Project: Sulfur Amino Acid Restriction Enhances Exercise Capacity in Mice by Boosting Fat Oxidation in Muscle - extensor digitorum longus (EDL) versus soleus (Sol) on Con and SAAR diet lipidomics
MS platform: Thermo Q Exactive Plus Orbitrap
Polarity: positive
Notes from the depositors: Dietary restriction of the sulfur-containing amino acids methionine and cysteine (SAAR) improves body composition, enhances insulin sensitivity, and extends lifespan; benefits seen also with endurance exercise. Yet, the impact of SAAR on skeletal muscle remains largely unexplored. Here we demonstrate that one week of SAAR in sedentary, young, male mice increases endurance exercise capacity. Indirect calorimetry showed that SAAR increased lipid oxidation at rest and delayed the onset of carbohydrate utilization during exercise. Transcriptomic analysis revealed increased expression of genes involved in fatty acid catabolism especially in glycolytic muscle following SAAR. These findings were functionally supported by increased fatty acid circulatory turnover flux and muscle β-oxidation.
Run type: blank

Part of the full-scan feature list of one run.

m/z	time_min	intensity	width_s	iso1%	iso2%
476.321	5.79	4.4e5	89	-	-
477.281	5.81	4.1e5	48	-	-
436.254	5.99	7.6e5	28	20	-
448.254	6.03	4.2e5	41	20	-
266.172	6.08	6.1e5	13	12	-
395.225	6.08	2.5e5	36	-	-
378.211	6.16	2.6e6	13	18	-
434.274	6.16	1.5e6	16	22	-
406.243	6.16	5.7e5	16	17	-
418.243	6.18	4.9e5	40	16	-
474.306	6.18	4.4e5	88	-	-
367.172	6.18	3.4e5	24	15	-
480.244	6.18	3.3e5	35	-	-
362.217	6.21	2.6e6	24	19	-
390.248	6.21	9.2e5	26	18	-
446.274	6.21	3.1e5	85	-	-
562.322	6.21	2.6e5	66	-	-
492.316	6.23	9.2e5	31	25	-
444.295	6.23	6.3e5	28	21	-
506.332	6.23	4.7e5	47	27	-
536.306	6.23	2.9e5	46	27	-
518.332	6.25	7.4e5	47	26	-
566.280	6.25	7.3e5	32	22	-
464.285	6.25	7.3e5	32	21	-
418.279	6.28	1.4e6	28	22	-
432.295	6.28	5.6e5	46	25	-
441.209	6.28	3.2e5	28	22	-
506.296	6.30	3.4e5	75	-	-
404.263	6.30	2.9e5	75	-	-
622.343	6.30	2.5e5	71	30	-
452.248	6.33	1.9e6	19	21	-
534.327	6.33	1.1e6	29	25	-
480.280	6.33	1.0e6	18	21	-
508.311	6.33	8.5e5	24	26	-
522.327	6.33	4.6e5	34	25	-
493.275	6.33	4.1e5	21	23	-
457.204	6.33	4.0e5	18	19	-
608.364	6.33	2.6e5	66	-	-
657.272	6.35	3.2e5	24	35	-
652.317	6.38	2.6e6	24	32	7
490.301	6.38	4.3e5	66	24	-
478.264	6.38	3.2e5	32	19	-
478.300	6.38	2.5e5	60	-	-
708.379	6.40	4.8e5	25	35	-
680.348	6.40	2.9e5	25	31	-
450.269	6.40	2.8e5	59	-	-
392.227	6.40	2.7e5	55	-	-
566.353	6.40	2.5e5	26	30	-
502.337	6.45	4.0e5	88	27	-
550.358	6.45	4.0e5	34	27	-
738.354	6.48	2.2e6	19	37	9
576.374	6.48	3.8e5	60	29	-
794.416	6.48	3.8e5	21	39	-
743.309	6.48	3.0e5	18	35	-
500.321	6.48	2.5e5	84	-	-
534.254	6.52	8.4e5	25	25	-
381.166	6.52	4.0e5	22	19	-
376.211	6.55	2.0e6	24	24	-
520.311	6.55	3.2e5	92	-	-
590.353	6.55	3.0e5	77	-	-
448.217	6.55	3.0e5	32	-	-
446.310	6.55	2.9e5	86	-	-
564.337	6.55	2.8e5	78	-	-
620.291	6.57	1.6e6	44	27	7
460.326	6.57	4.2e5	41	21	-
488.321	6.57	4.1e5	79	27	-
432.259	6.57	3.6e5	56	19	-
676.353	6.57	3.4e5	31	34	-
490.337	6.57	2.8e5	101	-	-
560.342	6.57	2.7e5	73	-	-
534.363	6.57	2.6e5	75	-	-
634.379	6.57	2.5e5	66	28	-
562.358	6.60	3.9e5	72	29	-
516.353	6.60	3.2e5	75	28	-
720.379	6.60	2.5e5	32	35	-
548.306	6.60	2.4e5	75	-	-
383.167	6.62	8.4e5	12	17	-
420.258	6.62	3.9e5	72	-	-
378.211	6.65	5.6e6	19	19	-
406.243	6.65	3.4e6	12	20	-
460.290	6.65	1.8e6	18	25	-
606.348	6.65	2.8e5	75	-	-
558.421	6.67	3.9e5	34	30	-
462.269	6.67	3.2e5	63	-	-
516.316	6.67	2.5e5	65	-	-
576.337	6.67	2.5e5	70	-	-
434.238	6.70	3.4e5	48	-	-
604.369	6.70	2.9e5	72	28	-
274.273	6.72	6.0e5	19	16	-
550.322	6.72	4.8e5	56	-	-
706.327	6.75	1.9e6	22	35	8
762.390	6.75	3.2e5	21	41	-
588.374	6.75	2.5e5	77	-	-
436.269	6.77	2.6e6	28	27	3
419.242	6.77	5.6e5	26	25	-
434.274	6.79	2.0e6	12	23	-
441.224	6.79	9.7e5	26	26	-
462.305	6.79	3.5e5	66	23	90
448.290	6.82	9.6e5	15	23	-
616.462	6.82	8.3e5	29	30	-
